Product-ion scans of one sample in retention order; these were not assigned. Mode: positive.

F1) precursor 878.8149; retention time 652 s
mass = { 878.8103, 875.9888, 861.7866, 605.5462, 579.5306, 577.5154, 551.5015 };
i = { 67, 5, 5, 100, 89, 95, 5 };

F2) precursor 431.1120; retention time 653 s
mass = { 431.1091, 237.0833, 195.0364, 116.9690 };
i = { 10, 100, 56, 14 };

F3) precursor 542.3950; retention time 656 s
mass = { 525.3608, 507.4355, 507.4051, 507.3302, 309.2164, 291.2161, 253.0382, 235.0353, 225.0163, 224.9955, 217.1447, 195.0370, 175.1301, 159.0990, 117.0926, 101.0627, 87.0462 };
i = { 100, 11, 10, 61, 4, 9, 8, 11, 15, 14, 18, 12, 6, 16, 9, 43, 5 };

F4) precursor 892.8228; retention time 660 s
mass = { 892.8293, 857.7069, 621.5843, 619.5637, 607.5647, 605.5477, 593.5483, 591.5333, 579.5319, 577.5193 };
i = { 100, 1, 2, 11, 2, 23, 24, 27, 3, 4 };

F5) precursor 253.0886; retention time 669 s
mass = { 253.0894, 195.0364, 134.9786, 116.9689, 59.0638 };
i = { 12, 100, 4, 68, 44 };

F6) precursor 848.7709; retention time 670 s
mass = { 848.7615, 603.5306, 577.5162, 575.5018, 551.4979, 549.4828 };
i = { 100, 5, 19, 39, 12, 29 };

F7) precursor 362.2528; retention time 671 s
mass = { 362.2520, 344.2441, 327.2399, 326.2318, 308.2227, 280.2263, 251.2024, 233.1914, 215.1914, 215.1795, 159.1165, 149.1281, 135.1172, 133.1011, 131.0844, 121.1029, 95.0883, 81.0728 };
i = { 54, 29, 5, 100, 35, 10, 40, 17, 6, 6, 5, 5, 5, 6, 4, 4, 7, 4 };

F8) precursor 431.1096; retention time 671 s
mass = { 431.1105, 237.0833, 195.0365, 116.9688 };
i = { 11, 100, 67, 17 };

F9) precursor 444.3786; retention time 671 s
mass = { 444.3826, 427.3766, 427.3172, 409.3663, 362.1856, 315.1871, 250.1766, 195.0359, 185.1224, 133.0856, 121.1019, 95.0833, 59.0639 };
i = { 100, 53, 40, 7, 25, 23, 20, 27, 26, 4, 11, 6, 58 };

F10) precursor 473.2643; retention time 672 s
mass = { 473.2599, 279.0959, 237.0826, 195.0351, 134.9811, 116.9683, 59.0646 };
i = { 94, 19, 96, 100, 7, 27, 15 };

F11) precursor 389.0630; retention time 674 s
mass = { 389.0653, 371.0548, 195.0368, 134.9792, 116.9689 };
i = { 6, 19, 100, 4, 26 };

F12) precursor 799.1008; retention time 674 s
mass = { 799.1011, 605.0728, 587.0571, 411.0451, 217.0182 };
i = { 16, 31, 5, 100, 46 };

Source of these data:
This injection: method: positive mode; run type: pooled QC
Study: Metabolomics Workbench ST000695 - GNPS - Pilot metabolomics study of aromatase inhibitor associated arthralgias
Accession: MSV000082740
